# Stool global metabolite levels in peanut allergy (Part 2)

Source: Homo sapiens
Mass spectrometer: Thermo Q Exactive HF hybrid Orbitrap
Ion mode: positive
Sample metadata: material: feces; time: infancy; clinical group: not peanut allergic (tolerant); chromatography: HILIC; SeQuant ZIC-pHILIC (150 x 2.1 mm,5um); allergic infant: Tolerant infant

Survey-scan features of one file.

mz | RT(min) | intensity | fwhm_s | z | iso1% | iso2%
107.8777 | 4.77 | 1.8e5 | 6 | - | - | -
187.0848 | 4.77 | 1.7e5 | 10 | - | - | -
123.0554 | 4.77 | 1.3e5 | 35 | - | - | -
235.2483 | 4.79 | 6.4e5 | 12 | - | - | -
459.1888 | 4.79 | 4.0e5 | 34 | - | - | -
97.0402 | 4.79 | 2.8e5 | 9 | - | - | -
213.1059 | 4.79 | 2.4e5 | 9 | - | - | -
145.1338 | 4.79 | 1.9e5 | 23 | - | - | -
234.3302 | 4.82 | 4.6e5 | 22 | - | - | -
235.9119 | 4.82 | 4.1e5 | 22 | - | - | -
269.1619 | 4.82 | 3.3e5 | 10 | - | - | -
213.1238 | 4.82 | 3.2e5 | 7 | - | - | -
190.0866 | 4.82 | 2.8e5 | 6 | - | - | -
81.0444 | 4.82 | 2.4e5 | 30 | - | - | -
132.1020 | 4.82 | 2.4e5 | 9 | - | - | -
354.2835 | 4.82 | 2.3e5 | 20 | - | - | -
240.1228 | 4.82 | 2.2e5 | 22 | - | - | -
155.1011 | 4.84 | 7.3e5 | 25 | - | - | -
186.5832 | 4.84 | 5.8e5 | 28 | - | - | -
95.0609 | 4.84 | 3.2e5 | 23 | - | - | -
339.2025 | 4.84 | 2.3e5 | 17 | - | - | -
284.1105 | 4.84 | 2.3e5 | 12 | - | - | -
235.6156 | 4.84 | 1.4e5 | 19 | - | - | -
256.1288 | 4.86 | 4.6e5 | 20 | - | - | -
229.1552 | 4.86 | 3.9e5 | 17 | - | - | -
211.1158 | 4.86 | 3.2e5 | 25 | - | - | -
235.0588 | 4.86 | 2.8e5 | 25 | - | - | -
140.0708 | 4.86 | 2.0e5 | 6 | - | - | -
86.3592 | 4.86 | 1.2e5 | 25 | - | - | -
372.1572 | 4.89 | 4.4e5 | 30 | - | - | -
301.1631 | 4.89 | 4.1e5 | 31 | 2 | 49 | -
81.0452 | 4.89 | 3.9e5 | 19 | - | - | -
97.0403 | 4.89 | 3.0e5 | 6 | - | - | -
114.0555 | 4.89 | 3.0e5 | 15 | - | - | -
233.9971 | 4.89 | 2.7e5 | 9 | - | - | -
219.0960 | 4.89 | 2.7e5 | 7 | - | - | -
226.1076 | 4.89 | 2.6e5 | 19 | - | - | -
152.0708 | 4.89 | 2.3e5 | 11 | - | - | -
236.2495 | 4.89 | 2.2e5 | 17 | - | - | -
442.3174 | 4.89 | 2.2e5 | 15 | - | - | -
107.8821 | 4.89 | 1.6e5 | 14 | - | - | -
233.1497 | 4.91 | 4.0e5 | 12 | - | - | -
114.0550 | 4.91 | 2.3e5 | 11 | - | - | -
214.1075 | 4.91 | 2.3e5 | 20 | - | - | -
513.2961 | 4.91 | 2.0e5 | 18 | - | - | -
243.0975 | 4.91 | 1.9e5 | 19 | - | - | -
130.0864 | 4.91 | 1.9e5 | 5 | - | - | -
490.1878 | 4.93 | 3.6e5 | 44 | - | - | -
319.1270 | 4.93 | 2.7e5 | 11 | - | - | -
459.1925 | 4.93 | 2.4e5 | 12 | - | - | -
254.1022 | 4.93 | 2.1e5 | 20 | - | - | -
488.2613 | 4.93 | 1.5e5 | 11 | - | - | -
235.7151 | 4.93 | 1.4e5 | 10 | - | - | -
186.5834 | 4.97 | 6.8e5 | 18 | - | - | -
301.1609 | 4.97 | 4.4e5 | 53 | - | - | -
234.3308 | 4.97 | 3.6e5 | 10 | - | - | -
161.0922 | 4.97 | 3.1e5 | 8 | - | - | -
204.1237 | 4.97 | 3.0e5 | 14 | - | - | -
319.1300 | 4.97 | 3.0e5 | 26 | - | - | -
235.0666 | 4.97 | 2.7e5 | 25 | - | - | -
230.1218 | 4.97 | 2.5e5 | 20 | - | - | -
247.1082 | 4.97 | 2.2e5 | 20 | - | - | -
513.3007 | 4.97 | 2.1e5 | 12 | - | - | -
213.1236 | 4.97 | 1.9e5 | 8 | - | - | -
511.2380 | 4.97 | 1.8e5 | 14 | - | - | -
77.9397 | 4.97 | 1.5e5 | 20 | - | - | -
235.1985 | 4.97 | 1.3e5 | 11 | - | - | -
234.9893 | 4.99 | 4.7e5 | 8 | - | - | -
214.1192 | 4.99 | 3.5e5 | 10 | - | - | -
126.0551 | 4.99 | 3.0e5 | 17 | - | - | -
249.1522 | 4.99 | 2.9e5 | 7 | - | - | -
296.2130 | 4.99 | 2.8e5 | 43 | - | - | -
148.0970 | 4.99 | 2.8e5 | 8 | - | - | -
86.0606 | 4.99 | 2.6e5 | 24 | - | - | -
323.1614 | 4.99 | 2.6e5 | 10 | - | - | -
354.2866 | 4.99 | 2.4e5 | 11 | - | - | -
258.1235 | 4.99 | 2.1e5 | 18 | - | - | -
269.1742 | 4.99 | 2.0e5 | 13 | - | - | -
194.1180 | 4.99 | 1.8e5 | 19 | - | - | -
203.1838 | 4.99 | 1.7e5 | 35 | - | - | -
446.2163 | 4.99 | 1.7e5 | 11 | - | - | -
228.1234 | 4.99 | 1.6e5 | 11 | - | - | -
248.1033 | 4.99 | 1.5e5 | 8 | - | - | -
132.1022 | 5.02 | 3.1e5 | 21 | - | - | -
184.0969 | 5.02 | 3.1e5 | 13 | - | - | -
372.1606 | 5.02 | 2.3e5 | 13 | - | - | -
239.1148 | 5.02 | 1.6e5 | 13 | - | - | -
155.0948 | 5.02 | 1.4e5 | 8 | - | - | -
82.0530 | 5.05 | 3.9e5 | 13 | - | - | -
288.1594 | 5.05 | 3.8e5 | 11 | - | - | -
145.0975 | 5.05 | 3.7e5 | 20 | - | - | -
226.1078 | 5.05 | 3.4e5 | 8 | - | - | -
171.1130 | 5.05 | 3.3e5 | 25 | - | - | -
167.0818 | 5.05 | 3.0e5 | 26 | - | - | -
257.1514 | 5.05 | 2.6e5 | 10 | - | - | -
150.5726 | 5.05 | 2.5e5 | 13 | - | - | -
308.1956 | 5.05 | 2.4e5 | 31 | - | - | -
278.1592 | 5.05 | 2.2e5 | 28 | - | - | -
246.1332 | 5.05 | 1.8e5 | 12 | - | - | -
187.1078 | 5.05 | 1.6e5 | 12 | - | - | -
